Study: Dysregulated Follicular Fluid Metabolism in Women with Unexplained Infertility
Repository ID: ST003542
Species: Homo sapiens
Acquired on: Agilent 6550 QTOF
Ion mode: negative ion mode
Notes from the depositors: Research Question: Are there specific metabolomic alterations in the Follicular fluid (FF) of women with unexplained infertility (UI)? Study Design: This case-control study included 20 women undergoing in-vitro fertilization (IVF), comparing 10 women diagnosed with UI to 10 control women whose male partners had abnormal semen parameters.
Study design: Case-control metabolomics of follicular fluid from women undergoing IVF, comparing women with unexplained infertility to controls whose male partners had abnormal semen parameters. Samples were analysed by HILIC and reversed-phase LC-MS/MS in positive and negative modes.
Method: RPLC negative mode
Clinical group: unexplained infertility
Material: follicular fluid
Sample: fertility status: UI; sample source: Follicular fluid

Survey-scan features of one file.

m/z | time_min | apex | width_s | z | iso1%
230.9022 | 0.55 | 7.0e2 | 25 | - | -
212.8943 | 0.55 | 5.6e2 | 14 | - | -
268.7992 | 0.57 | 4.6e2 | 28 | - | -
218.9872 | 0.57 | 4.4e2 | 28 | - | -
306.9981 | 0.57 | 4.2e2 | 10 | - | -
228.8596 | 0.57 | 4.2e2 | 19 | - | -
220.9830 | 0.57 | 4.0e2 | 28 | - | -
304.9838 | 0.57 | 3.8e2 | 9 | - | -
276.9918 | 0.57 | 3.5e2 | 7 | - | -
110.9045 | 0.58 | 6.1e2 | 13 | - | -
143.8814 | 0.58 | 5.8e2 | 9 | - | -
358.9924 | 0.58 | 2.9e2 | 8 | - | -
173.8403 | 0.60 | 6.0e2 | 51 | - | -
186.8703 | 0.60 | 3.9e2 | 22 | - | -
254.9878 | 0.60 | 3.6e2 | 7 | - | -
282.9805 | 0.60 | 3.5e2 | 12 | - | -
266.9871 | 0.62 | 4.8e2 | 28 | - | -
158.9158 | 0.62 | 4.4e2 | 8 | - | -
154.9916 | 0.62 | 4.0e2 | 18 | - | -
170.9865 | 0.63 | 4.6e2 | 18 | - | -
150.8865 | 0.67 | 7.8e2 | 20 | - | -
177.8424 | 0.67 | 5.6e2 | 26 | - | -
168.9909 | 0.67 | 4.1e2 | 11 | - | -
165.8357 | 0.67 | 3.8e2 | 22 | - | -
260.7852 | 0.67 | 3.7e2 | 14 | - | -
133.8860 | 0.67 | 3.6e2 | 21 | - | -
154.9467 | 0.69 | 1.1e3 | 21 | - | -
220.8417 | 0.69 | 7.3e2 | 14 | - | -
218.9305 | 0.70 | 8.1e2 | 16 | - | -
268.9125 | 0.70 | 4.1e2 | 16 | - | -
258.8202 | 0.72 | 6.3e2 | 20 | - | -
264.7782 | 0.72 | 4.3e2 | 9 | - | -
198.9538 | 0.74 | 6.4e2 | 16 | - | -
310.8789 | 0.74 | 6.0e2 | 23 | - | -
175.8383 | 0.74 | 5.8e2 | 44 | - | -
163.0015 | 0.74 | 4.6e2 | 18 | - | -
280.9850 | 0.74 | 4.6e2 | 15 | - | -
212.8934 | 0.74 | 4.1e2 | 6 | - | -
234.9296 | 0.75 | 1.2e3 | 40 | - | -
130.9916 | 0.75 | 4.6e2 | 11 | - | -
268.7998 | 0.75 | 4.6e2 | 13 | - | -
223.8367 | 0.77 | 1.2e3 | 18 | - | -
230.9867 | 0.77 | 6.0e2 | 17 | - | -
176.9180 | 0.77 | 4.3e2 | 12 | - | -
192.8839 | 0.79 | 5.0e2 | 22 | - | -
112.9059 | 0.79 | 4.7e2 | 13 | - | -
171.0185 | 0.79 | 2.8e2 | 9 | - | -
300.9889 | 0.80 | 4.9e2 | 12 | - | -
204.8241 | 0.80 | 4.7e2 | 10 | - | -
264.9888 | 0.80 | 3.9e2 | 12 | - | -
407.8977 | 0.82 | 5.8e2 | 23 | - | -
180.9874 | 0.82 | 5.2e2 | 23 | - | -
332.9172 | 0.82 | 4.9e2 | 49 | - | -
222.8429 | 0.82 | 4.1e2 | 11 | - | -
244.9850 | 0.82 | 3.3e2 | 15 | - | -
204.9880 | 0.86 | 6.7e2 | 27 | - | -
190.8906 | 0.86 | 5.6e2 | 13 | - | -
408.9010 | 0.86 | 5.5e2 | 15 | - | -
261.8132 | 0.86 | 3.9e2 | 9 | - | -
324.9925 | 0.86 | 3.4e2 | 9 | - | -
179.8399 | 0.87 | 4.8e2 | 17 | - | -
253.8251 | 0.87 | 4.4e2 | 49 | - | -
348.8807 | 0.87 | 4.3e2 | 7 | - | -
310.9128 | 0.87 | 4.0e2 | 13 | - | -
202.9943 | 0.87 | 3.4e2 | 9 | - | -
341.0031 | 0.87 | 2.9e2 | 9 | - | -
332.9981 | 0.89 | 3.0e2 | 9 | - | -
262.7825 | 0.91 | 6.4e2 | 26 | - | -
133.8859 | 0.91 | 3.8e2 | 6 | - | -
299.0146 | 0.91 | 3.4e2 | 10 | - | -
208.9027 | 0.94 | 9.9e2 | 7 | - | -
157.8618 | 0.94 | 6.5e2 | 12 | - | -
286.9106 | 0.94 | 4.8e2 | 4 | - | -
212.8936 | 0.96 | 4.4e2 | 6 | - | -
194.9253 | 0.96 | 3.6e2 | 13 | - | -
184.8730 | 0.99 | 9.2e2 | 16 | - | -
118.0285 | 0.99 | 5.1e2 | 49 | - | -
256.8199 | 0.99 | 5.1e2 | 45 | - | -
126.9027 | 1.06 | 3.2e3 | 13 | - | -
539.1367 | 1.06 | 3.2e3 | 14 | - | -
124.9899 | 1.06 | 2.6e3 | 10 | - | -
178.8234 | 1.06 | 1.6e3 | 18 | - | -
217.8082 | 1.14 | 3.2e3 | 16 | - | -
166.9236 | 1.14 | 3.1e3 | 14 | - | -
160.9140 | 1.14 | 2.3e3 | 15 | - | -
214.8088 | 1.14 | 2.0e3 | 16 | - | -
219.8062 | 1.14 | 1.8e3 | 14 | - | -
194.9887 | 1.14 | 9.4e2 | 34 | - | -
143.0338 | 1.18 | 2.9e3 | 9 | - | -
198.9232 | 1.18 | 2.4e3 | 11 | - | -
191.0547 | 1.18 | 2.4e3 | 9 | - | -
200.9199 | 1.18 | 1.8e3 | 18 | - | -
155.0329 | 1.18 | 1.5e3 | 10 | - | -
132.0286 | 1.18 | 1.2e3 | 13 | - | -
185.9914 | 1.24 | 3.8e3 | 7 | - | -
437.0376 | 1.24 | 3.2e3 | 16 | - | -
326.7571 | 1.24 | 3.1e3 | 10 | - | -
492.9995 | 1.24 | 2.5e3 | 11 | - | -
494.9958 | 1.24 | 2.4e3 | 11 | - | -
130.9910 | 1.24 | 1.5e3 | 43 | - | -
154.0131 | 1.24 | 1.4e3 | 8 | - | -
193.0320 | 1.24 | 1.4e3 | 18 | - | -
108.9000 | 1.24 | 1.4e3 | 12 | - | -
111.0080 | 1.24 | 1.2e3 | 14 | - | -
451.0119 | 1.24 | 1.2e3 | 9 | - | -
183.0297 | 1.24 | 1.2e3 | 11 | - | -
121.0279 | 1.28 | 2.8e3 | 19 | - | -
191.0172 | 1.28 | 2.3e3 | 24 | - | -
230.0177 | 1.28 | 1.9e3 | 9 | - | -
110.8992 | 1.28 | 1.3e3 | 10 | - | -
221.9535 | 1.28 | 8.9e2 | 6 | - | -
116.0695 | 1.28 | 8.3e2 | 9 | - | -
234.8576 | 1.30 | 3.5e3 | 12 | - | -
236.8536 | 1.30 | 2.6e3 | 9 | - | -
171.0093 | 1.30 | 1.4e3 | 9 | - | -
250.8310 | 1.30 | 1.3e3 | 6 | - | -
318.8320 | 1.30 | 8.6e2 | 10 | - | -
721.1303 | 1.30 | 7.8e2 | 5 | - | -
157.0488 | 1.30 | 5.8e2 | 9 | - | -
176.8985 | 1.32 | 3.3e3 | 12 | - | -
173.0445 | 1.32 | 1.0e3 | 10 | - | -
197.0078 | 1.32 | 9.1e2 | 12 | - | -
202.0710 | 1.32 | 8.8e2 | 13 | - | -
240.0852 | 1.32 | 7.4e2 | 25 | - | -
330.9814 | 1.32 | 6.4e2 | 17 | - | -
218.9884 | 1.32 | 6.4e2 | 16 | - | -
258.7631 | 1.32 | 5.0e2 | 16 | - | -
260.8714 | 1.33 | 3.2e3 | 11 | - | -
230.8370 | 1.33 | 2.5e3 | 15 | - | -
238.8779 | 1.33 | 1.5e3 | 10 | - | -
188.0901 | 1.33 | 1.1e3 | 12 | - | -
276.8423 | 1.33 | 9.4e2 | 6 | - | -
167.9022 | 1.33 | 8.6e2 | 12 | - | -
232.8357 | 1.33 | 7.2e2 | 22 | - | -
168.0649 | 1.33 | 7.2e2 | 24 | - | -
274.8636 | 1.33 | 6.5e2 | 10 | - | -
396.1178 | 1.33 | 6.5e2 | 8 | - | -
223.0565 | 1.33 | 6.3e2 | 7 | - | -
115.0387 | 1.33 | 6.0e2 | 5 | - | -
216.0864 | 1.33 | 5.2e2 | 4 | - | -
232.9227 | 1.33 | 5.0e2 | 11 | - | -
184.0612 | 1.35 | 1.8e3 | 11 | - | -
188.9812 | 1.35 | 1.6e3 | 21 | - | -
140.0789 | 1.35 | 1.3e3 | 10 | - | -
107.0489 | 1.35 | 1.2e3 | 19 | - | -
188.0112 | 1.35 | 1.2e3 | 14 | - | -
286.7993 | 1.35 | 7.7e2 | 11 | - | -
256.7645 | 1.35 | 7.4e2 | 20 | - | -
358.8365 | 1.35 | 5.9e2 | 11 | - | -
396.1224 | 1.35 | 5.7e2 | 12 | - | -
210.0773 | 1.35 | 5.5e2 | 20 | - | -
304.9848 | 1.35 | 5.2e2 | 8 | - | -
239.9880 | 1.37 | 9.7e2 | 16 | - | -
232.8739 | 1.37 | 9.5e2 | 22 | - | -
279.0889 | 1.37 | 6.4e2 | 19 | - | -
193.0517 | 1.37 | 5.7e2 | 14 | - | -
343.0027 | 1.37 | 4.6e2 | 8 | - | -
254.8546 | 1.38 | 2.3e3 | 10 | - | -
316.8752 | 1.38 | 1.7e3 | 28 | - | -
295.0919 | 1.38 | 1.4e3 | 15 | - | -
126.0296 | 1.38 | 1.1e3 | 10 | - | -
196.8453 | 1.38 | 9.6e2 | 16 | - | -
242.9853 | 1.38 | 9.1e2 | 34 | - | -
164.0376 | 1.38 | 8.8e2 | 10 | - | -
324.9973 | 1.38 | 8.5e2 | 10 | - | -
218.8847 | 1.38 | 7.8e2 | 14 | - | -
292.1383 | 1.38 | 6.8e2 | 7 | - | -
266.9821 | 1.38 | 6.6e2 | 25 | - | -
303.0501 | 1.38 | 6.4e2 | 9 | - | -
253.0730 | 1.38 | 5.7e2 | 11 | - | -
341.0003 | 1.38 | 5.5e2 | 8 | - | -
224.0086 | 1.38 | 4.9e2 | 12 | - | -
249.0418 | 1.38 | 4.5e2 | 9 | - | -
108.0433 | 1.38 | 3.9e2 | 18 | - | -
186.0749 | 1.43 | 3.3e3 | 15 | - | -
321.0020 | 1.43 | 3.1e3 | 19 | - | -
137.0274 | 1.43 | 3.1e3 | 13 | - | -
313.8781 | 1.43 | 2.3e3 | 17 | - | -
311.8804 | 1.43 | 2.2e3 | 23 | - | -
322.9998 | 1.43 | 2.1e3 | 23 | - | -
170.0436 | 1.43 | 1.7e3 | 28 | - | -
358.9779 | 1.43 | 1.6e3 | 17 | - | -
356.9795 | 1.43 | 1.4e3 | 23 | - | -
140.0809 | 1.43 | 1.2e3 | 12 | - | -
223.9548 | 1.43 | 9.0e2 | 7 | - | -
135.0437 | 1.43 | 7.0e2 | 14 | - | -
291.0100 | 1.43 | 6.7e2 | 18 | - | -
268.8488 | 1.43 | 6.6e2 | 20 | - | -
194.9264 | 1.43 | 6.1e2 | 27 | - | -
192.8794 | 1.43 | 5.6e2 | 26 | - | -
248.9921 | 1.43 | 5.6e2 | 16 | - | -
194.0456 | 1.43 | 5.3e2 | 10 | - | -
351.0971 | 1.43 | 4.4e2 | 10 | - | -
136.0388 | 1.43 | 4.3e2 | 12 | - | -
337.0954 | 1.43 | 4.2e2 | 21 | - | -
127.0745 | 1.45 | 1.8e3 | 18 | - | -
131.0705 | 1.45 | 1.6e3 | 13 | - | -
208.8541 | 1.45 | 1.1e3 | 19 | - | -
194.8497 | 1.45 | 1.1e3 | 11 | - | -
201.0732 | 1.45 | 6.3e2 | 22 | - | -
